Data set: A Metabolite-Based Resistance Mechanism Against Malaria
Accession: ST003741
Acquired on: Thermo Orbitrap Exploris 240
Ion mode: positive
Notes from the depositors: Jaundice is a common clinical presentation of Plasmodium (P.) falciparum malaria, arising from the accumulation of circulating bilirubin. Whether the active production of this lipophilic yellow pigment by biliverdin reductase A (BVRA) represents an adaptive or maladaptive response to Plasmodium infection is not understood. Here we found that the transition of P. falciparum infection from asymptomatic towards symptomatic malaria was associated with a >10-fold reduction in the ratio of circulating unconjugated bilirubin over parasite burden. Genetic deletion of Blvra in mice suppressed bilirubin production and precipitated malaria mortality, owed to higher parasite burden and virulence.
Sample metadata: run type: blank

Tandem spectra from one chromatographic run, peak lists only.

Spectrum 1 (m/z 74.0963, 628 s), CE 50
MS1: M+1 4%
MZ	74.0964	46.0651
rel. int.	1.00	0.10

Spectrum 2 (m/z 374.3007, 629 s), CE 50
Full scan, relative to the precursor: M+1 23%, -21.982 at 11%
MZ	72.7240	127.0357	146.2101	50.5262	59.1616	80.2132	171.1650	247.2631	55.1502
rel. int.	1.00	0.98	0.96	0.92	0.87	0.87	0.87	0.84	0.84

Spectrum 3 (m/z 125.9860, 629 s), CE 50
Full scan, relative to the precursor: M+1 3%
MZ	45.5306	65.4881	111.8435	58.6481	56.5999
rel. int.	1.00	0.93	0.88	0.81	0.80

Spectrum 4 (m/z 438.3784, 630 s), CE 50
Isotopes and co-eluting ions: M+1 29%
MZ	89.0599	60.0755	131.0305	74.8763
rel. int.	1.00	1.00	0.90	0.88

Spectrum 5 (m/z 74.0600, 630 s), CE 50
MZ	46.0650	74.0601
rel. int.	1.00	0.06

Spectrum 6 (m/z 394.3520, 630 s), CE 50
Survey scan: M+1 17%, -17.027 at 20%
MZ	323.2545	93.3018	50.9622	256.6555	130.8332
rel. int.	1.00	0.77	0.66	0.63	0.62

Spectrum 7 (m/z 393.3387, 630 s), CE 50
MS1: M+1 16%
MZ	322.2535	135.2672	263.0499	79.5798	127.2058	72.4534	302.5268	53.9291
rel. int.	1.00	0.39	0.32	0.32	0.32	0.31	0.31	0.29

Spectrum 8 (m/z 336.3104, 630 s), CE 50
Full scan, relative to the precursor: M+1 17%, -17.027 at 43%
MZ	266.1274	65.0160	192.5943	113.1628
rel. int.	1.00	0.92	0.89	0.88

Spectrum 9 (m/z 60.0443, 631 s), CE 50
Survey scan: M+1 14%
MZ	60.0443	43.0178	42.0336
rel. int.	1.00	0.32	0.02

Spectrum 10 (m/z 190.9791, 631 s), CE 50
MZ	112.8279	57.3971	75.4835	142.2646	117.0456	101.0175	111.7866	49.2146	83.4126
rel. int.	1.00	0.77	0.76	0.73	0.72	0.71	0.69	0.65	0.63

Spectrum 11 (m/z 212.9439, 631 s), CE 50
MZ	54.4200	78.6348	95.3119	84.9080	122.7924	57.2099	59.8675	191.6376	142.4478
rel. int.	1.00	0.99	0.95	0.95	0.91	0.91	0.83	0.79	0.74

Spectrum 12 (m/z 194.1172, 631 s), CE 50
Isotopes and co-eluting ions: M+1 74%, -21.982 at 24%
MZ	135.0442	194.1175	58.0652	107.0493
rel. int.	1.00	0.83	0.27	0.20

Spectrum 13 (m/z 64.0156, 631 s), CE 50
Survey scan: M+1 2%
MZ	42.9116	55.1830	53.4567
rel. int.	1.00	0.95	0.91

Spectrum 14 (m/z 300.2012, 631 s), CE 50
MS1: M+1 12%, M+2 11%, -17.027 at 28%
MZ	84.0666	205.7713	112.0098	270.2144
rel. int.	1.00	0.95	0.93	0.87

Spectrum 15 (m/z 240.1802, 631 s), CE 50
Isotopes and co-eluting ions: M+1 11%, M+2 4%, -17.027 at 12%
MZ	50.7069	112.8326
rel. int.	1.00	1.00

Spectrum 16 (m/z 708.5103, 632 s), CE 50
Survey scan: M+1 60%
MZ	495.2626	327.0785	551.3268	583.8046
rel. int.	1.00	0.68	0.57	0.40

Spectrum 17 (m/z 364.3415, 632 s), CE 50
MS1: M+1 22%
MZ	285.6359	140.6667	54.2787	86.4221	153.4593	133.7963	68.7476
rel. int.	1.00	0.82	0.82	0.81	0.78	0.78	0.76

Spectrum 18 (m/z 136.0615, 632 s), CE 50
MZ	136.0620	51.0774
rel. int.	1.00	0.14

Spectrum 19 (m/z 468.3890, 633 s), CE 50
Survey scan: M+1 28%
MZ	62.9748	228.1311	89.0597	149.1391
rel. int.	1.00	0.99	0.96	0.87

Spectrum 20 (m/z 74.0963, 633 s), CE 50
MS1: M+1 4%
MZ	74.0964	46.0651
rel. int.	1.00	0.11

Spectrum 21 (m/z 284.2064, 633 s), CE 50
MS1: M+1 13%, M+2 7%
MZ	50.6414	118.3051	56.4641	94.6520	75.1978	143.7873	154.7565	103.4312
rel. int.	1.00	0.87	0.85	0.85	0.82	0.82	0.79	0.77

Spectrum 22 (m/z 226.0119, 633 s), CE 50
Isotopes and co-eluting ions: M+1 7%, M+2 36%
MZ	94.5095	81.4800	76.6547
rel. int.	1.00	0.83	0.79

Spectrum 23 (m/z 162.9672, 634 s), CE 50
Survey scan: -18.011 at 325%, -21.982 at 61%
MZ	106.0850	50.5379	71.6888	43.6017
rel. int.	1.00	0.91	0.89	0.82

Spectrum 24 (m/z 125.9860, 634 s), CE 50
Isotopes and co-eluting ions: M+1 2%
MZ	83.2482	117.7616	86.5206	121.8702	66.2547	56.1659
rel. int.	1.00	0.93	0.90	0.83	0.80	0.74

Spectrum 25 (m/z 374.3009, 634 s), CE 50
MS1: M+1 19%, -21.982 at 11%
MZ	107.1386	51.6940	57.2759	93.2289	50.6797	54.8481
rel. int.	1.00	0.97	0.94	0.85	0.83	0.77

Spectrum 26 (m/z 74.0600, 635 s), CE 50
MZ	46.0651
rel. int.	1.00

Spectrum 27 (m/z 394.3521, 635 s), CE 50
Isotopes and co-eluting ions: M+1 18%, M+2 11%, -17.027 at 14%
MZ	147.8607	131.6355	58.8458	67.7787	136.9236	173.4433	74.6591	224.1656
rel. int.	1.00	0.93	0.92	0.92	0.90	0.88	0.85	0.81

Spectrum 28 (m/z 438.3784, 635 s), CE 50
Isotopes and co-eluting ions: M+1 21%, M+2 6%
MZ	342.3886	77.0334	110.1335	396.7983	54.0185	147.9338	57.9769
rel. int.	1.00	0.91	0.90	0.90	0.87	0.86	0.80

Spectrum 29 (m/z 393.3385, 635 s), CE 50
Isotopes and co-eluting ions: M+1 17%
MZ	322.2550	118.8521	53.0724	278.0138
rel. int.	1.00	0.29	0.29	0.26

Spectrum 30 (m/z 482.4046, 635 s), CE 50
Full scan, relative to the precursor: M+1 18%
MZ	89.0598	203.5059	333.5371	181.6377	100.4483	94.4642	212.0961	66.6559
rel. int.	1.00	0.89	0.76	0.76	0.72	0.68	0.67	0.66

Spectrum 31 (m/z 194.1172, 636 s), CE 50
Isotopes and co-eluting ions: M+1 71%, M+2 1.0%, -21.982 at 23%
MZ	135.0442	194.1171	107.0493	58.0653	80.0334
rel. int.	1.00	0.65	0.33	0.29	0.07

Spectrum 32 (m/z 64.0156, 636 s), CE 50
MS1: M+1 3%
MZ	50.0042	44.5132
rel. int.	1.00	0.97

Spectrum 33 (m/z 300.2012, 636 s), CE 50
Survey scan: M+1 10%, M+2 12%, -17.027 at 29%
MZ	262.8450	94.0808
rel. int.	1.00	0.99

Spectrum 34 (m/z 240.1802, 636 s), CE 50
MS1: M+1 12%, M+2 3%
MZ	111.3303	76.5339	55.8368	159.5712	149.7203	91.8148	117.5551
rel. int.	1.00	0.91	0.87	0.86	0.84	0.83	0.80

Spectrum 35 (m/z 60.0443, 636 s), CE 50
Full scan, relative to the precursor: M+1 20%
MZ	60.0443	43.0178	42.0339	50.9805	51.0585
rel. int.	1.00	0.36	0.02	0.01	0.01

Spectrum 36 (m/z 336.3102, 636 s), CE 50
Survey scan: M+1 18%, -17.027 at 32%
MZ	60.1670	63.7055	59.3103	60.9254
rel. int.	1.00	0.89	0.87	0.86

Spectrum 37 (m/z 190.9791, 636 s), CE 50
MZ	166.7142	135.6422	74.1820	86.5672	57.7544	79.0708	136.1487
rel. int.	1.00	0.97	0.86	0.79	0.77	0.76	0.73

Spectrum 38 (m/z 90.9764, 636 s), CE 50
MZ	83.4650	56.8892	40.9176	68.4794	69.1074
rel. int.	1.00	0.77	0.73	0.72	0.65

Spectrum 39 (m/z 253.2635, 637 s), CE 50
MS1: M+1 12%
MZ	253.2643	136.5697	198.5725	97.4269	75.8970	60.9011	72.4208	104.3526
rel. int.	1.00	0.45	0.44	0.42	0.39	0.38	0.37	0.36

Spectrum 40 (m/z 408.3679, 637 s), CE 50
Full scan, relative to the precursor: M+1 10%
MZ	106.2412	175.5954	56.2698	130.4349	183.1937
rel. int.	1.00	0.93	0.89	0.89	0.85

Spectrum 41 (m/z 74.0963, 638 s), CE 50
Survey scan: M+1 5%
MZ	74.0964	46.0651
rel. int.	1.00	0.10

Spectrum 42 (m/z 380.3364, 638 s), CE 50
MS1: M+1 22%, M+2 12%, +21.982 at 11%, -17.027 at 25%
MZ	242.3479	53.7601	190.8448
rel. int.	1.00	0.95	0.91

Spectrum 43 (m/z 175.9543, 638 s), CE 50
MZ	93.4046	49.4850	40.8461	123.2645	60.5272	63.0256	137.0458	82.8422
rel. int.	1.00	0.85	0.82	0.80	0.78	0.78	0.76	0.70

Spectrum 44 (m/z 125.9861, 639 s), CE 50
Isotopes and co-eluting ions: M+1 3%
MZ	84.9598	86.1503	52.7095	65.1120
rel. int.	1.00	0.52	0.47	0.44

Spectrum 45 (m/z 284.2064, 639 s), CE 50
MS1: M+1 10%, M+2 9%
MZ	119.5058	58.5569	53.5081	51.0122	57.2888	59.0547
rel. int.	1.00	0.85	0.78	0.77	0.77	0.72

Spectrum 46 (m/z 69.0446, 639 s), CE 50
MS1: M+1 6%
MZ	69.0446	47.0667	66.2311
rel. int.	1.00	0.07	0.07

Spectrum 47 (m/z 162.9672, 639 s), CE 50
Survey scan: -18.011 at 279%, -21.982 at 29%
MZ	95.3432	154.2770	91.8011	87.6207
rel. int.	1.00	0.94	0.86	0.81

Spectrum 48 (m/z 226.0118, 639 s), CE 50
MZ	122.1560	96.7033	52.1965	186.1091	108.2744	76.6346	67.8639
rel. int.	1.00	0.82	0.72	0.70	0.69	0.66	0.66

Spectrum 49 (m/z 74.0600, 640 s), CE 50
MZ	46.0651	74.0600
rel. int.	1.00	0.06

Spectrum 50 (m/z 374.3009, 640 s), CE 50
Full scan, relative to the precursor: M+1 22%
MZ	238.2713	55.2922	70.5043	111.6878	76.0286	62.6520	105.7837
rel. int.	1.00	0.93	0.92	0.92	0.86	0.86	0.83

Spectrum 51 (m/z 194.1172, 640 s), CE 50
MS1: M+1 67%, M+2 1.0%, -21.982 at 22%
MZ	135.0441	194.1174	58.0653	107.0495	113.9602
rel. int.	1.00	0.83	0.31	0.17	0.08

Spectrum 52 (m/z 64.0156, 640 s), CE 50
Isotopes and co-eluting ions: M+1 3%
MZ	47.0629	40.7923
rel. int.	1.00	0.85

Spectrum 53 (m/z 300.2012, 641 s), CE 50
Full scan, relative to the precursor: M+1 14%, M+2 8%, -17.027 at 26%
MZ	59.5215	56.0792	156.8306	152.2471	95.1811	185.2192
rel. int.	1.00	0.87	0.81	0.75	0.74	0.72

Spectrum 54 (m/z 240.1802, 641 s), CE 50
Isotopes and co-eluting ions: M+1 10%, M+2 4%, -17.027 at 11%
MZ	90.1409	227.4792	152.8654	51.1256	73.8877
rel. int.	1.00	0.96	0.87	0.83	0.81

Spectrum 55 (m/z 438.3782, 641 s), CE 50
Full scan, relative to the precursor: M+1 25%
MZ	71.3139	183.4046	72.2547	382.5146	94.4419	53.9072	51.6682	57.1715	52.5710
rel. int.	1.00	0.99	0.93	0.88	0.88	0.87	0.87	0.86	0.84

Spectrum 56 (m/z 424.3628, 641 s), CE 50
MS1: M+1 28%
MZ	89.0598	159.0905	93.1069	155.0175
rel. int.	1.00	0.67	0.66	0.65

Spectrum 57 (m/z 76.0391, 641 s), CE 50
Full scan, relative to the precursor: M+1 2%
MZ	76.0392	40.3836	41.5205	40.4943	53.5215
rel. int.	1.00	0.43	0.41	0.41	0.41

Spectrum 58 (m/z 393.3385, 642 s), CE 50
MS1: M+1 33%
MZ	322.2540	251.1685	113.7633	52.8224	108.2970	82.2560	53.0682
rel. int.	1.00	0.28	0.25	0.23	0.22	0.22	0.22

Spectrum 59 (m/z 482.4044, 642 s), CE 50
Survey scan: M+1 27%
MZ	366.0219	166.3084	294.7940	99.7413	89.0599
rel. int.	1.00	0.97	0.92	0.88	0.83

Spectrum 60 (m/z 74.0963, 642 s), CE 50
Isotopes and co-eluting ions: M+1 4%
MZ	74.0964	46.0650
rel. int.	1.00	0.11

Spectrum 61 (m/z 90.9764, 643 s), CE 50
MZ	65.8202	54.5170	48.2201	88.5954	65.1556
rel. int.	1.00	0.98	0.96	0.88	0.85

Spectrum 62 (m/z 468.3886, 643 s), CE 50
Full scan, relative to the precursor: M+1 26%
MZ	113.6884	113.2621	203.9841	114.3964	256.0434
rel. int.	1.00	0.87	0.83	0.80	0.79

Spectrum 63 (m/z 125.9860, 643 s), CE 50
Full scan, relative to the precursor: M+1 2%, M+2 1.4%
MZ	108.0445	84.9597	78.8534
rel. int.	1.00	0.94	0.81

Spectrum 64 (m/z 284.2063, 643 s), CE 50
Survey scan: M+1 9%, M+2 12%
MZ	182.6963	170.6054
rel. int.	1.00	0.91

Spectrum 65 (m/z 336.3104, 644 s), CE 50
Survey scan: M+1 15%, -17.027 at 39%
MZ	84.5453	161.2391
rel. int.	1.00	0.95

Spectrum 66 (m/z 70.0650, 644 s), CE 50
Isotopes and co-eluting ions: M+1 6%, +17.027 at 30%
MZ	70.0650	67.6144
rel. int.	1.00	0.21

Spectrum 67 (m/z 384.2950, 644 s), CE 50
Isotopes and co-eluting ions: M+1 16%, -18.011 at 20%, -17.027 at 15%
MZ	256.3604	118.7887	382.4756	96.9028
rel. int.	1.00	0.99	0.96	0.94

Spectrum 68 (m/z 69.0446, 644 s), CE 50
MZ	69.0446	42.2413	41.7634	58.4412
rel. int.	1.00	0.11	0.10	0.09

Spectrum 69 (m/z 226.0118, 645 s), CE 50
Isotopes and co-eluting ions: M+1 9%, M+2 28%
MZ	147.7691	159.5379	58.9970	57.7755	125.5841	54.7599
rel. int.	1.00	0.91	0.82	0.81	0.79	0.75

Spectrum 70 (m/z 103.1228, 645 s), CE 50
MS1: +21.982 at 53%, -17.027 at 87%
MZ	86.0966	58.0651	103.1236	47.9049
rel. int.	1.00	0.99	0.68	0.35

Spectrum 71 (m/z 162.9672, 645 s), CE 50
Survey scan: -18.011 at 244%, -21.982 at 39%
MZ	92.6481	52.0962	117.4991	71.5034	107.7909	43.9942
rel. int.	1.00	0.93	0.86	0.83	0.80	0.74

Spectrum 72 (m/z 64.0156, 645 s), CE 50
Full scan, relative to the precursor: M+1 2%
MZ	52.5685
rel. int.	1.00

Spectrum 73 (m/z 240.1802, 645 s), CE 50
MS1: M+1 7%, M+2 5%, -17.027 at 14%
MZ	87.2993	184.6469	50.1203	93.9733	65.1198	132.5514	218.0123	64.0696	208.3674	59.2627
rel. int.	1.00	0.92	0.83	0.81	0.81	0.78	0.75	0.75	0.74	0.68

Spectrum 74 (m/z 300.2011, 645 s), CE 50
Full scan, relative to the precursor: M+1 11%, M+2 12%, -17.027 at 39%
MZ	63.5469	59.3350	60.8093	86.8552	67.4147
rel. int.	1.00	0.82	0.82	0.82	0.74
